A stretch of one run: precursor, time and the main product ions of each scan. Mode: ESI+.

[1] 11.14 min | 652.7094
INTENSE (over 20%): 652.7098
MODERATE (5 to 20%): 97.0686 151.0866 157.9337 177.1212 245.1109 289.1724 299.1966 321.2063 328.2167 337.2204 345.2036 364.2487 374.2341 374.7496 403.7891 407.2520 410.2728 411.9432 439.7990 447.2942 453.8010 475.3657 482.8195 610.4473 627.4427 641.7433

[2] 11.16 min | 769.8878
INTENSE (over 20%): 769.8893
MODERATE (5 to 20%): 720.8504 721.1909 721.5207 721.8542
FAINT (up to 5%): 330.2253 364.2557 409.2862 417.2816 431.2974 460.3206 475.3262 477.3284 496.3380 504.3487 525.8716 540.8749 569.8894 579.3822 706.5018 721.7053 722.1901 722.5222 734.8815 737.5383 750.5497 750.8704 766.8904

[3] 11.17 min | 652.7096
INTENSE (over 20%): 652.7101
MODERATE (5 to 20%): 328.2217 363.2130 366.2351 397.9255 417.2842 425.2955 431.3022 433.2945 453.2991 456.3617 467.3199 469.3247 490.3449 538.8129 577.4124 629.8771 640.9518 649.2021

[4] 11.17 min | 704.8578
INTENSE (over 20%): 117.0941 175.1402 233.1813 313.2117 331.2291 371.2591 380.2648 389.2662 390.2682 409.2828 429.2986 438.3036 438.8092 447.3077 467.3282 496.3529 505.3564 525.3691 554.3915 563.3994 621.4426 622.4438 679.4897 680.4971 701.5001 701.8368 702.1825 702.5076

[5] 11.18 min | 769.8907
INTENSE (over 20%): 769.8897
MODERATE (5 to 20%): 720.8553 721.1880 721.5236 721.8493
FAINT (up to 5%): 186.1348 350.2455 409.7854 417.7760 423.2839 438.8186 446.3098 447.3072 467.3206 467.8241 475.3249 504.3490 505.3604 533.3868 620.9315 621.4320 627.4514 706.5182 707.1637 722.1944 722.5236 737.5397 766.8851

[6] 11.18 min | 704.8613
INTENSE (over 20%): 117.0953 351.2416 371.2541 380.2614 380.7618 381.2621 389.2683 400.2753 409.2838 438.3059 438.8083 439.3162 447.3135 467.3268 467.8307 496.3488 496.8519 505.3605 525.3710 554.3967 554.8969 563.4022 564.4034 621.4486 622.4476 679.4935 701.8445 702.1771

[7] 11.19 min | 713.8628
INTENSE (over 20%): 373.2513 375.2529 380.2605 402.2743 402.7827 409.2823 431.2988 433.3022 438.3085 438.8054 460.3251 460.8188 467.8355 489.3459 491.3357 496.3530 496.8431 518.3671 547.3894 554.3941 605.4299 665.4789 711.0027 711.2500 711.4991 711.7557 711.8301 712.1564

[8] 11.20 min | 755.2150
INTENSE (over 20%): 706.1785 706.5167 706.8456 707.1794 755.2133
MODERATE (5 to 20%): 117.0963 186.1313 439.3084 453.3113 466.3031 482.8288 496.8529 511.3621 511.8621 525.3713 598.4262 706.6059 707.5146 719.7539 735.5312 735.8710 736.1896 752.8726
FAINT (up to 5%): 157.1302 267.1936 496.3456 722.5047 724.0162

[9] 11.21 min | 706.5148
INTENSE (over 20%): 706.5146
FAINT (up to 5%): 117.0962 175.1413 186.1329 331.2196 351.2413 380.2617 389.2702 409.2849 429.3029 438.3070 438.8073 447.3129 448.3130 467.3288 467.8283 495.3477 496.3492 496.8557 505.3597 525.3708 525.8751 554.3996 554.8854 563.4001 583.4180 621.4463 679.4891

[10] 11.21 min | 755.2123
INTENSE (over 20%): 706.1785 706.5148 755.2126
MODERATE (5 to 20%): 424.2943 706.8469 707.1791 707.5223 735.5294 735.8626 752.2059
FAINT (up to 5%): 380.2556 389.2713 425.2760 453.3091 480.3287 482.3350 496.3464 554.8870 576.4143 656.4825 707.4426 707.8516 711.4980 722.7524 725.6163 736.1916 750.9109 751.2066

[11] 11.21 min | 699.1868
INTENSE (over 20%): 115.0801 117.0951 175.1396 186.1309 233.1848 313.2090 322.2104 331.2235 351.2405 380.2664 389.2690 408.2789 409.2828 409.7881 438.3068 438.8099 447.3150 467.3269 496.3506 496.8548 505.3571 525.3721 525.8758 583.4227 612.4376 641.4684 679.4873 697.1785

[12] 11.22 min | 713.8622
INTENSE (over 20%): 117.0971 186.1270 306.2001 313.2129 342.2339 373.2513 380.2583 389.2626 402.2747 409.2818 409.7818 431.2979 433.3012 438.3092 447.3147 460.3195 460.8128 467.3279 467.8273 489.3375 505.3568 518.3759 525.3771 548.3981 711.2479 711.5010 711.7599 711.8367

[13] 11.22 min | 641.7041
INTENSE (over 20%): 641.7009
MODERATE (5 to 20%): 158.9710 165.9324 177.1240 191.1273 300.1812 317.2036 373.2440 379.2428 395.2621 447.2819 453.3156 473.3266 476.3156 489.3610 527.3441 591.9063 632.6658 636.3596 639.4168 639.4552

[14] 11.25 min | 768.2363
INTENSE (over 20%): 424.2854 438.3059 620.4501 720.8557 721.1905 721.5228 721.8614
MODERATE (5 to 20%): 133.0921 380.2594 388.2593 409.2803 417.2856 446.3033 453.3089 463.3126 467.3268 475.3238 475.8255 477.3257 489.3423 496.3472 505.3488 511.3553 562.3892 695.4790 764.8718 765.2192 765.2576

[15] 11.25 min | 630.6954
INTENSE (over 20%): 441.1183 468.8110 555.3826 602.8676 613.0435 618.7666 628.4201 630.6981
MODERATE (5 to 20%): 90.9809 115.0818 158.9697 163.0044 171.0545 224.1473 249.0670 262.0096 288.7027 343.2354 396.2743 427.1473 459.8175 474.3193 484.6559 490.3621 563.3928 567.4016 583.1121 626.2164

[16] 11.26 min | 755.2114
INTENSE (over 20%): 755.2138
MODERATE (5 to 20%): 706.1747 706.5138 706.8449
FAINT (up to 5%): 157.1311 366.2391 375.2512 400.2689 402.7829 424.2903 438.3022 439.3075 447.3148 448.3116 453.3069 482.3372 496.3478 535.3655 540.3817 569.3922 569.9117 621.4406 680.4905 707.1815 707.5081 707.8574 752.2120 752.5328

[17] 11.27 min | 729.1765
INTENSE (over 20%): 706.1770 706.5117 706.8489 707.1822
MODERATE (5 to 20%): 707.5132 708.1821 725.5313 726.2038 726.5271
FAINT (up to 5%): 389.2295 423.1900 454.9572 686.8307 687.1572 705.5983 705.7031 706.1135 706.4161 706.7667 707.0459 707.1014 707.8474 711.7504 714.2629 725.1932 725.7833 726.7497 726.8575

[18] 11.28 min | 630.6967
INTENSE (over 20%): 630.6960
MODERATE (5 to 20%): 158.0934 221.0150 230.1603 273.1794 351.2277 362.2462 380.2842 392.2711 417.2943 432.8272 453.9189 454.3129 457.2797 463.6829 467.3270 476.8181 483.3825 488.3341 509.0115 512.3360 542.3504 547.3832 552.4374 576.3956 613.4365 627.5545 628.0427

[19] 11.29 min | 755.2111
INTENSE (over 20%): 755.2119
MODERATE (5 to 20%): 706.1738 706.5084 706.8428
FAINT (up to 5%): 172.1140 233.1851 331.2295 380.2623 386.2719 395.2707 419.2774 438.3058 438.8118 467.3255 496.3492 505.3505 511.3582 511.8555 525.3646 540.3773 554.3934 563.3922 569.9040 598.4218 612.9305 651.4484 707.1801 707.5101

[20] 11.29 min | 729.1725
INTENSE (over 20%): 706.1736 706.5099 706.8446 707.1752
MODERATE (5 to 20%): 686.8214 707.5135 707.8519 725.5352 725.8519 726.1901 726.5082
FAINT (up to 5%): 646.7112 677.9807 680.7209 682.4907 687.1581 689.4780 696.5485 706.0156 706.3312 706.6318 707.0632 707.3136 711.0489 711.5189 714.5016 724.8478 725.1901

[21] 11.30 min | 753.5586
INTENSE (over 20%): 706.1783 706.5095 706.8445 707.1804 707.5151
MODERATE (5 to 20%): 115.0825 366.2464 389.2682 395.2704 402.2757 409.2815 419.2709 424.7905 453.3130 467.3295 482.3342 482.8335 496.3504 496.8441 505.3532 511.3508 518.3761 540.3762 540.8834 554.9039 709.5005 737.5331 750.5406

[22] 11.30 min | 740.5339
INTENSE (over 20%): 740.5337
MODERATE (5 to 20%): 375.2489 410.2811 720.8479 721.1832 721.5222 737.2511
FAINT (up to 5%): 117.0950 156.0997 186.1290 371.2608 401.7011 402.7681 467.3291 491.3367 517.8528 547.8960 563.3944 576.4088 634.5046 689.4728 698.4897 721.8516 722.5107 723.5138 726.2668 736.7503 737.5328

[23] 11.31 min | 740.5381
INTENSE (over 20%): 740.5358
MODERATE (5 to 20%): 721.1887
FAINT (up to 5%): 117.0957 175.1409 179.1251 186.1327 315.2081 317.2049 380.2612 431.2976 433.2973 438.3102 461.3319 467.3290 505.3517 547.3870 622.4464 679.4847 689.7363 716.1789 720.8536 721.5322 722.2183 724.5235 736.7601 737.2732 737.7915 738.2720

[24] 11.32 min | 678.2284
INTENSE (over 20%): 678.2298
MODERATE (5 to 20%): 175.1461 331.2237 373.2379 410.2720 424.2924 446.3066 453.8094 454.2881 475.0016 492.6891 497.3432 497.8444 534.0162 534.3702 561.0880 605.4105 623.4460 645.7027 672.4754 675.2375 676.0992 676.3939 676.4745

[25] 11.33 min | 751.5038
INTENSE (over 20%): 706.1769 706.5117 706.8453 707.1754 707.5231
MODERATE (5 to 20%): 117.0952 175.1407 366.2430 395.2707 419.2798 424.2903 447.3094 453.3158 453.8126 460.3231 467.8359 477.3314 482.3397 491.3367 496.3505 511.3557 540.3807 540.8861 554.3964 563.4048 598.4175 679.4877 737.5242

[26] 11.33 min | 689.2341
INTENSE (over 20%): 686.8270 687.1639 687.5012 689.2368
MODERATE (5 to 20%): 87.0449 117.0940 191.1409 215.1518 233.1846 327.8891 335.2155 383.2562 421.6553 445.6937 455.2994 459.7918 461.9898 505.3334 506.3246 557.4068 563.4019 569.4443 585.4233 633.9861 642.7912 677.9821 685.7220 687.0003

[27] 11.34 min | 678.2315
INTENSE (over 20%): 678.2281
MODERATE (5 to 20%): 144.0859 151.0918 363.2090 374.2565 388.2531 389.2543 401.9265 407.2447 416.9543 447.2866 453.3149 455.4083 477.3234 480.3206 480.9787 513.1479 533.3892 557.8774 563.4004 591.9070 599.8997 663.4750 663.9528 675.2148

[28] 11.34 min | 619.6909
INTENSE (over 20%): 415.9932 431.2927 443.0460 558.0306 613.4335 619.6938
MODERATE (5 to 20%): 95.0909 133.0930 158.9725 161.0244 187.1169 221.0069 247.2167 316.1959 351.1133 352.2317 362.2072 377.2296 410.2953 411.1938 439.2922 450.3274 463.3548 481.1270 484.2804 537.3715 590.8386 602.1709

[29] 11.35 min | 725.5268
INTENSE (over 20%): 706.1814 706.5152 706.8454 725.5302
MODERATE (5 to 20%): 186.1283 248.1710 273.2098 408.7809 438.8034 447.3139 467.3239 497.3520 505.3442 553.3800 554.3924 680.4926 706.6626 707.1738 721.5065 721.8620 722.1899 722.2628 722.5143 722.7477 723.5006
FAINT (up to 5%): 389.2651 408.2705 450.3063

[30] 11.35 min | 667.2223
INTENSE (over 20%): 667.2230
MODERATE (5 to 20%): 158.9668 196.9957 226.9602 253.1755 273.2000 315.2326 346.2615 374.2464 379.2472 380.7780 395.2665 415.2957 436.3056 439.7936 479.3451 482.3269 482.8466 504.8358 505.3533 510.3551 575.4088 591.9603 635.9478 648.0146 664.1310 664.4769 665.6479

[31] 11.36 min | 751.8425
INTENSE (over 20%): 395.2663 438.3083 706.1785 706.5148 706.8477 707.1813 707.5247
MODERATE (5 to 20%): 97.0699 361.2375 366.2443 371.2588 395.7724 409.2840 424.2887 424.7888 453.3145 467.3193 467.8354 482.3292 496.3493 511.3616 525.3741 540.3842 540.8792 622.4592 706.5964 707.8612 737.5416

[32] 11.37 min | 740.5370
INTENSE (over 20%): 740.5369
FAINT (up to 5%): 108.0893 117.0966 186.1310 373.2603 375.2500 380.2635 402.2780 409.2877 409.7865 431.2947 438.3097 460.3159 460.8224 467.3316 489.8488 505.3622 518.3577 525.3774 563.4033 576.4070 607.4323 680.4944 721.1902 723.5102 736.7474 737.0182 737.5285

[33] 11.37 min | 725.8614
INTENSE (over 20%): 706.1783 706.5135 725.8591
MODERATE (5 to 20%): 706.8469 707.1758
FAINT (up to 5%): 117.0936 186.1318 313.2150 342.2375 380.2536 389.2681 409.2803 429.3060 438.3128 438.8062 448.3121 467.3242 467.8290 496.3493 496.8581 505.3559 525.3796 563.3950 679.5065 680.5045 722.7555 723.0032 724.2606

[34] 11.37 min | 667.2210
INTENSE (over 20%): 667.2212
MODERATE (5 to 20%): 89.0652 163.0028 234.1923 388.7593 393.2604 431.7819 464.9898 475.3244 476.3301 483.3213 496.3485 511.3743 540.3904 555.3715 592.4159 600.0931 635.4584 650.9517 664.2110 664.5012

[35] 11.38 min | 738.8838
INTENSE (over 20%): 117.0954 351.2397 373.7628 375.2574 389.2706 409.2807 431.2988 433.2969 438.3074 447.3151 467.8292 489.3425 490.3398 496.3503 497.3531 525.3726 547.3920 547.8835 563.3988 622.4473 665.4758 679.4879 723.5125 736.1922 736.5253 736.7665 737.0146 737.2700

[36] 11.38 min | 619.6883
INTENSE (over 20%): 393.9895 619.6912
MODERATE (5 to 20%): 90.9778 107.9747 126.9970 161.1351 235.1120 247.0630 253.0010 284.1404 345.2435 378.2315 396.9274 402.2652 435.5035 436.9651 438.3100 467.3163 534.3239 549.3752 558.0435 562.3882 574.9032 576.4170 577.9053 581.0734 617.4391 617.4702

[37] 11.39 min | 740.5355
INTENSE (over 20%): 740.5361
FAINT (up to 5%): 157.1095 313.2101 342.2355 364.2488 371.2565 375.2518 380.2696 389.2665 409.2781 431.2971 433.3007 438.3095 460.3221 489.3444 489.8508 496.3448 505.3554 518.3609 518.8662 621.4431 679.4906 723.5203 725.5143 737.5238 739.0206

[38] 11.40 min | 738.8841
INTENSE (over 20%): 186.1317 344.2353 373.2529 380.2594 402.2745 409.2847 409.7787 431.2962 433.2961 438.3050 438.8056 460.3111 460.8260 467.3243 489.3399 496.3496 505.3540 518.3585 525.3672 563.3991 607.4240 665.4783 724.5125 735.8672 736.5126 736.7626 737.0172 737.2700

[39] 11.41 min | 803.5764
INTENSE (over 20%): 803.5776
MODERATE (5 to 20%): 446.2987 496.8427 497.8321 503.3357 525.3750 706.1807 706.5115 726.5251 740.2161 754.8723 755.2098 755.5471 755.8805 756.2040
FAINT (up to 5%): 117.0937 175.1001 208.1391 238.8238 275.1477 402.2813 410.7744 433.2844 489.3493 613.4133 740.8580 758.5499 797.5696

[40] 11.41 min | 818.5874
INTENSE (over 20%): 818.5854
MODERATE (5 to 20%): 99.0852 157.1300 186.1358 215.1548 226.9625 351.7488 380.2648 389.2696 394.2580 447.3166 460.3156 461.3109 519.3615 525.3589 526.3619 679.4883 699.9855 706.5004 706.8432 707.1780 725.5288 726.2004 740.8640 755.8694 757.2419 774.8852 816.5753

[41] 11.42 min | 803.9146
INTENSE (over 20%): 803.9133
MODERATE (5 to 20%): 754.8698 755.2097 755.8909
FAINT (up to 5%): 197.1212 273.1959 373.2482 381.2416 389.2601 391.2412 415.2755 431.2901 467.8193 468.8214 505.3496 507.3333 525.3813 526.8561 562.4080 725.5282 725.8618 739.5185 739.8635 755.5449 756.5520 788.9148 791.1219 801.1344

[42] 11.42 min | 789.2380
INTENSE (over 20%): 740.1996 740.5386 740.8716 789.2355
MODERATE (5 to 20%): 172.1145 446.3043 725.8669 741.2075 741.5446 769.5498 785.9191
FAINT (up to 5%): 165.1064 364.2470 388.2506 409.7880 419.2900 438.3135 453.3196 504.1760 519.0594 525.7251 576.4019 622.4550 720.8747 737.5425 740.1423 781.5392 787.2875

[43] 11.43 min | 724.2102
INTENSE (over 20%): 117.0950 157.1095 331.2223 351.2370 380.2625 380.7653 389.2669 409.2830 409.7845 438.3024 438.8089 447.3123 467.3246 467.8276 496.3517 505.3568 525.3769 525.8762 554.8838 583.4310 612.4407 679.4904 680.4974 720.8463 721.1852 721.8602

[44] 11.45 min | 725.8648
INTENSE (over 20%): 725.8647
FAINT (up to 5%): 157.1113 186.1274 233.1832 313.2139 331.2227 342.2345 371.2563 380.2690 389.2680 409.2868 409.7922 429.2998 438.3102 438.8099 447.3145 467.3318 467.8295 496.3510 525.3761 526.3826 621.4426 679.4939 680.4926 706.1736 706.5237 706.8494 724.3265

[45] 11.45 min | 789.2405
INTENSE (over 20%): 789.2418
MODERATE (5 to 20%): 446.3010 518.3669 740.2032 740.5355 740.8751 741.2112
FAINT (up to 5%): 99.0857 233.1828 248.8548 329.2093 366.2420 406.2744 410.2919 417.2801 431.3046 438.2985 475.3273 495.8513 504.3770 562.4050 607.4280 725.8622 731.9894 741.5399 746.2196 763.7756 773.9183

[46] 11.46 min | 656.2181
INTENSE (over 20%): 656.2170
MODERATE (5 to 20%): 137.1139 166.0994 175.1406 278.1782 319.2048 351.2520 381.2484 401.2700 402.2662 409.2862 410.7756 410.9650 433.2914 450.9657 453.8367 459.8364 489.3345 505.3551 547.3749 554.3860 593.4088 599.4727 620.4345 628.0162 640.4122 653.4192 653.6355

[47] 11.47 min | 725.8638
INTENSE (over 20%): 725.8652
FAINT (up to 5%): 157.1113 175.1406 233.1822 255.1703 313.2115 380.2639 389.2695 409.2840 409.7884 437.2981 438.3059 438.8125 447.3144 467.3292 467.8297 496.3511 496.8557 505.3574 525.3780 563.3979 583.4188 612.4432 621.4442 641.4566 679.4901 722.1808

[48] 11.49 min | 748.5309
INTENSE (over 20%): 725.5310 725.8652 726.1965 726.5301
MODERATE (5 to 20%): 273.1971 343.2366 480.4041 557.8735 706.1733 706.5057 707.1799 725.7922 726.8081 726.8690
FAINT (up to 5%): 361.2403 423.3117 424.2997 438.3434 622.4434 653.4419 686.2868 692.8854 700.4466 704.2452 714.9927 724.2695 726.0823 726.3819

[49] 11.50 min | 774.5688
INTENSE (over 20%): 725.5293 725.8630 726.2009 774.5671
MODERATE (5 to 20%): 186.1293 409.2813 726.5361 726.8715 727.2125
FAINT (up to 5%): 117.0966 157.1304 447.3260 460.3154 467.3359 540.3752 540.8787 541.1044 563.4065 615.2255 679.4864 706.8638 726.1403 730.8400 737.5244 765.8561 771.5724 771.8900 772.2271

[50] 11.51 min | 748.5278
INTENSE (over 20%): 725.5322 725.8646 726.2018 726.5343
MODERATE (5 to 20%): 583.2986 605.9461 684.7902 704.5011 706.5234 714.5129 715.0066 725.4210 726.8639 727.1833 727.2204 727.3411 727.5355 744.8670
FAINT (up to 5%): 331.2369 380.2686 483.3244 702.5185 706.3491 712.9000 713.9330 714.7696 720.0358 726.1184

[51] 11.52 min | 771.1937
INTENSE (over 20%): 511.3594 725.5285 725.8680 726.2018 726.5325 726.8629
MODERATE (5 to 20%): 90.9804 157.1325 215.1562 380.2797 389.2703 395.2706 419.2757 424.2950 448.3197 467.8245 482.3320 491.3566 511.8705 540.3729 554.3906 593.4131 627.9460 709.5065 719.0545 725.8006 727.2012 727.5197

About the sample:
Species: Mus musculus
Acquired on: maXis
Method: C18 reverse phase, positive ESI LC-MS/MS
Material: feces
Treatment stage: Treatment
Time: day of treatment: d3
Treatment: 6SL in drinking water
